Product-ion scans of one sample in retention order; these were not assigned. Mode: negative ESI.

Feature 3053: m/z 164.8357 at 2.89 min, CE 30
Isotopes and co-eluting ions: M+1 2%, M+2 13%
ProductMz,Intensity
121.0294,141
126.1636,133
136.0408,125
147.0451,614
164.8358,9999

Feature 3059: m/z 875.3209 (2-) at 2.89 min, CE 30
ProductMz,Intensity
234.4416,685
321.3283,880
442.0879,884
538.2619,9999
539.2686,1742
582.2903,2254
583.2969,986
617.2751,734
667.9232,763
1072.3606,2048
1075.0229,838
1671.6608,5092
1672.6241,4216
1715.6838,5073
1716.6591,3713

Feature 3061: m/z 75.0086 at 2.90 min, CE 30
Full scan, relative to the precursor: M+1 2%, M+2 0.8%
ProductMz,Intensity
72.9930,170
75.0086,9999

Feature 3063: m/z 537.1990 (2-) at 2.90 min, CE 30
ProductMz,Intensity
114.5733,569
126.0889,568
127.0512,9999
128.0358,1776
130.6168,624
204.1222,584
225.0518,4074
391.1350,1233
455.1640,800
477.1735,1103
562.2509,633
569.2137,747
623.2481,820
641.2429,1064
655.2763,965
685.2770,2079
805.3146,748
849.3369,1297

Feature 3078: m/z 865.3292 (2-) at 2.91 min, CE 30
ProductMz,Intensity
161.0310,231
161.0451,1206
179.0553,489
341.1066,413
383.1169,986
413.1306,373
421.1689,345
467.1401,607
485.1492,555
521.2373,710
522.2391,223
538.2621,9999
539.2632,2417
582.2854,1286
583.2943,289
677.2200,206
707.2259,703
839.2674,1435
840.2651,298
850.2831,483
861.3826,280
910.3058,1418
911.3015,370
1042.3448,409

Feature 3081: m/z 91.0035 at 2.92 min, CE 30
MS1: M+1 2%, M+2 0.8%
ProductMz,Intensity
44.9981,9999

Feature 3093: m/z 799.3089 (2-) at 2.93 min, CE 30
ProductMz,Intensity
161.0453,1250
179.0560,611
341.1081,354
383.1188,421
413.1287,241
421.1715,446
467.1417,536
485.1513,410
521.2332,754
538.2618,9999
539.2643,2093
545.1733,223
582.2868,1432
583.2925,229
688.2268,275
707.2214,956
748.2461,878
850.2730,787
910.3020,2622
911.3040,687

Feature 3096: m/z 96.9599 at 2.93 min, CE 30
ProductMz,Intensity
78.9589,958
96.9600,9999

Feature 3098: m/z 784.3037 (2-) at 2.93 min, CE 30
ProductMz,Intensity
159.6548,227
161.4347,231
179.0560,1537
192.7666,224
209.6939,223
221.0691,268
227.3030,231
279.4602,207
305.0878,348
323.0984,1255
421.1697,483
521.2360,798
538.1746,204
538.2621,9999
539.2657,1871
545.1714,1024
582.2914,1097
583.2972,418
586.1959,336
592.6367,229
677.2128,1064
678.2136,246
748.2481,1332
749.2512,366
861.3829,518
912.1453,271
976.9143,271

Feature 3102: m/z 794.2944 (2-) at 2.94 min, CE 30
ProductMz,Intensity
161.1796,759
521.2362,1196
538.2632,9999
539.2670,2251
582.2878,2890
638.3630,914
764.3153,1020
910.2985,1943
1509.5922,8144
1510.5930,5727
1553.6140,7099
1554.6221,2903

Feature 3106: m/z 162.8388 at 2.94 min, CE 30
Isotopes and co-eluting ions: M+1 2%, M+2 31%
ProductMz,Intensity
59.0138,80
91.0552,84
119.0503,83
162.8386,9999

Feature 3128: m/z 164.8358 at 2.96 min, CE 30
ProductMz,Intensity
84.9598,114
89.8919,116
121.0288,208
147.0447,642
164.8358,9999

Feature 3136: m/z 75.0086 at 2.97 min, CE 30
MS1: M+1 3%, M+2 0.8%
ProductMz,Intensity
72.9930,136
75.0086,9999

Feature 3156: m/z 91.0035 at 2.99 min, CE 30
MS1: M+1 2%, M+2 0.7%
ProductMz,Intensity
44.9981,9999

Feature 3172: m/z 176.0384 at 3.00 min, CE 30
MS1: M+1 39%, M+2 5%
ProductMz,Intensity
44.9981,523
46.9960,9999
55.9946,454
65.9384,327
84.0451,2389
90.0681,367
98.0246,6586
125.0667,349
128.0350,8383
176.0380,6987

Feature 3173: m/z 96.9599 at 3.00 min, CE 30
ProductMz,Intensity
78.9589,1178
96.9600,9999

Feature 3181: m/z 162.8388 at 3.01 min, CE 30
ProductMz,Intensity
59.0138,107
79.9573,59
91.0552,104
119.0499,80
162.8386,9999

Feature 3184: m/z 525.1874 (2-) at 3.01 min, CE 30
ProductMz,Intensity
125.0246,5146
127.0398,4897
174.3396,3305
264.2985,3103
359.1644,2988
413.6532,6469
414.1531,4616
444.6477,4262
468.1706,9999
594.3181,3144
601.1983,5361
702.2416,7973
788.2857,4379
863.2971,3798
881.5349,3022
890.3112,4045

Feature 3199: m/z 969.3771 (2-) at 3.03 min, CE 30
ProductMz,Intensity
175.0702,471
179.0557,1626
211.0360,702
242.1865,518
255.0618,501
305.0923,478
311.0982,482
323.0976,1456
362.8589,388
454.2292,905
498.2539,1274
499.2662,404
554.2946,3051
555.2998,579
575.1792,486
598.3197,9999
599.3287,2075
629.1909,532
1031.3296,1701
1032.3188,528
1072.3530,1365
1174.3777,1294
1234.4062,3386
1235.4095,1327

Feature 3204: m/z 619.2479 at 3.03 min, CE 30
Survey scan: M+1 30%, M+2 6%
ProductMz,Intensity
130.0620,369
162.0192,1838
163.0229,704
170.0573,297
187.0839,1001
244.1055,846
284.0985,401
301.1257,9999
302.1278,224
341.1226,323
391.1603,392
398.1438,688
412.1964,247
448.1840,687
460.1943,554
461.2107,319
504.1799,1493
505.1998,361
619.2483,9877

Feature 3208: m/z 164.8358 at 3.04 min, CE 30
ProductMz,Intensity
121.0290,205
147.0448,511
164.8357,9999

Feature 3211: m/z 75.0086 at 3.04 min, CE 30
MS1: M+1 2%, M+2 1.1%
ProductMz,Intensity
72.9930,150
75.0086,9999

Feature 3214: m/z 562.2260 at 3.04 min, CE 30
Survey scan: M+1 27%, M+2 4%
ProductMz,Intensity
114.0563,271
130.0624,271
170.0558,278
176.8204,222
187.0831,742
226.0947,482
241.1316,280
244.0716,267
244.1046,9999
277.1182,318
298.1519,236
341.1227,1088
391.1596,356
403.1747,478
412.1946,418
447.1637,944
448.1832,352
472.6858,216
518.2356,301
562.2256,9096

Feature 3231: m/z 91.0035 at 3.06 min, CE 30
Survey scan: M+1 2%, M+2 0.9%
ProductMz,Intensity
44.9981,9999

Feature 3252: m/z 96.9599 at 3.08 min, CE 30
ProductMz,Intensity
57.1980,113
78.9589,1008
96.9600,9999

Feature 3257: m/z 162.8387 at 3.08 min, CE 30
ProductMz,Intensity
59.0138,8890
59.0668,3438
68.9632,3944
73.0299,4556
79.9573,8219
85.0296,4694
91.0555,9999
105.9346,4199
119.0505,9957
162.8394,4850

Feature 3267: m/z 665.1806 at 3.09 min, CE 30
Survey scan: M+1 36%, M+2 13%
ProductMz,Intensity
203.0826,436
259.0171,319
284.0123,225
330.0176,1546
332.0329,285
348.0278,278
461.0905,9999
462.0939,607

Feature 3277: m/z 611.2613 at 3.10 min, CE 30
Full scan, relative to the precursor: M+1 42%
ProductMz,Intensity
203.0823,9999
204.0848,424
226.7594,203
407.2799,1121

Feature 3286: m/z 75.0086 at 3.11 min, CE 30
ProductMz,Intensity
72.9931,165
75.0086,9999

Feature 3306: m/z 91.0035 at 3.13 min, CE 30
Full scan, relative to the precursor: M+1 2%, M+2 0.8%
ProductMz,Intensity
44.9981,9999

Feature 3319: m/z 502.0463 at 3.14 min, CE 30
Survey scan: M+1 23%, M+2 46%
ProductMz,Intensity
126.8877,475
161.9039,573
171.9339,1071
180.2235,497
189.9731,490
198.0303,547
206.0439,662
207.9617,507
213.0134,538
251.9515,5532
259.0168,5195
284.0128,1335
292.9778,499
302.0211,565
303.0085,1136
330.0173,9999
348.0278,1983
365.9928,542
456.0404,3425
457.0211,841

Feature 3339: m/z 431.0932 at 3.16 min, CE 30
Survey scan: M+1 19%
ProductMz,Intensity
53.9771,2012
61.9884,6733
113.0351,2771
192.1228,1865
206.0448,9999
267.0997,2946
368.0984,2064
372.2339,1982
383.1918,2300

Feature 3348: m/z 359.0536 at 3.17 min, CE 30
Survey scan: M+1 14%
ProductMz,Intensity
74.0247,235
183.9696,379
199.9643,207
238.1082,267
269.0545,465
277.0720,530
313.0485,9999

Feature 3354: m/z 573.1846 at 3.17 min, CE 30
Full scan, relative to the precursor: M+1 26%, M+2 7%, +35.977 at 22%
ProductMz,Intensity
268.0511,301
269.0544,285
313.0485,9999
314.0522,542

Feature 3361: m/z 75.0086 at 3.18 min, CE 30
ProductMz,Intensity
72.9930,138
75.0086,9999

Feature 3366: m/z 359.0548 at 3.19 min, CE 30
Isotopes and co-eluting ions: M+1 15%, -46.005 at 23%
ProductMz,Intensity
80.9651,209
183.0561,385
183.9700,374
234.0670,264
250.0616,431
269.0549,474
277.0725,5742
313.0484,9999

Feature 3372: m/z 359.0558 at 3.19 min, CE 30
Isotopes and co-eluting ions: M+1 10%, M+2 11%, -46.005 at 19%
ProductMz,Intensity
80.9649,244
85.0293,243
183.0567,547
183.9699,356
234.0670,394
250.0618,603
269.0538,533
277.0724,7558
277.1115,232
278.0740,227
313.0485,9999

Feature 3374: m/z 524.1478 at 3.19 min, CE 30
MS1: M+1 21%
ProductMz,Intensity
80.9655,219
152.9959,939
185.0932,596
410.2060,864
427.1635,334
437.2694,495
442.1735,510
444.1909,9999
445.1848,201
524.1429,830

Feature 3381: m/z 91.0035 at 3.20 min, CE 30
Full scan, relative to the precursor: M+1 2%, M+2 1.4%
ProductMz,Intensity
44.9981,9999

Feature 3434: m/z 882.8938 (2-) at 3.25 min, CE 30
ProductMz,Intensity
162.0197,944
169.0618,1185
333.1555,1114
543.2209,997
594.2806,925
607.2622,963
622.2875,1489
622.7888,1516
650.8004,2448
651.2994,1455
679.3090,1875
707.8217,1002
735.8280,3903
736.3363,2385
752.8424,1968
753.3456,1544
800.8550,1120
801.3693,893
837.8774,9901
838.3796,9999
962.4312,2154
963.4205,1398
1101.4946,1175
1132.5312,938
1133.5317,1051
1245.5780,1227
1246.5994,1083
1302.6064,1022

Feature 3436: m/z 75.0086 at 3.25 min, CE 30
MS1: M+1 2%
ProductMz,Intensity
72.9930,146
75.0086,9999

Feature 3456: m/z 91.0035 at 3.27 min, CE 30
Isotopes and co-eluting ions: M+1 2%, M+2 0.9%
ProductMz,Intensity
44.9981,9999

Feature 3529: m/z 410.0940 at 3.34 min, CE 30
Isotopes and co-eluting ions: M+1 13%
ProductMz,Intensity
80.9650,5165
99.0284,691
108.9849,665
109.8930,661
120.0123,7236
127.0398,2087
139.0027,619
179.0021,2597
189.1271,571
197.1008,1850
207.1028,801
241.0885,730
279.0721,739
323.0615,4138
335.6779,640
410.0926,9999

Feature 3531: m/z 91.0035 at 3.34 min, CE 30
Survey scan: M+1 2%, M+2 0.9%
ProductMz,Intensity
44.9981,9999

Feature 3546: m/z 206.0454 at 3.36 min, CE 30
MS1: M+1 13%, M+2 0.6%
ProductMz,Intensity
161.0447,511
162.0556,1915
163.0590,9999
189.0382,838

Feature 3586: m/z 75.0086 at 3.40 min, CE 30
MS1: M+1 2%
ProductMz,Intensity
72.9930,147
75.0086,9999

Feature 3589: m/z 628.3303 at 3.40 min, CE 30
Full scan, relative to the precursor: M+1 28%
ProductMz,Intensity
227.1394,259
353.1848,238
554.2928,3117
566.2933,1075
584.3036,9999
585.3060,542
628.3350,547

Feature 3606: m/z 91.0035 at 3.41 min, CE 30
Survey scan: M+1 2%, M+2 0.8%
ProductMz,Intensity
44.9981,9999

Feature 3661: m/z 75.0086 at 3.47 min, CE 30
ProductMz,Intensity
72.9930,143
75.0085,9999

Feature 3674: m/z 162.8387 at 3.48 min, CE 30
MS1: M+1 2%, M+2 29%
ProductMz,Intensity
59.0137,86
73.0293,72
79.9573,97
82.9406,64
91.0552,187
96.8633,53
119.0501,109
162.8387,9999

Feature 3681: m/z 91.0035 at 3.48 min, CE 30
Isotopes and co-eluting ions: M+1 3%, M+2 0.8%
ProductMz,Intensity
44.9981,9999

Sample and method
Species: Mus musculus
Acquired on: Thermo Orbitrap Exploris 120
This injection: time: 8 weeks; dose: 24 mg/kg; material: ileal contents; strain: C57BL/6J; extract: 80% methanol-water; treatment: sodium fluoride (gavage)
Title: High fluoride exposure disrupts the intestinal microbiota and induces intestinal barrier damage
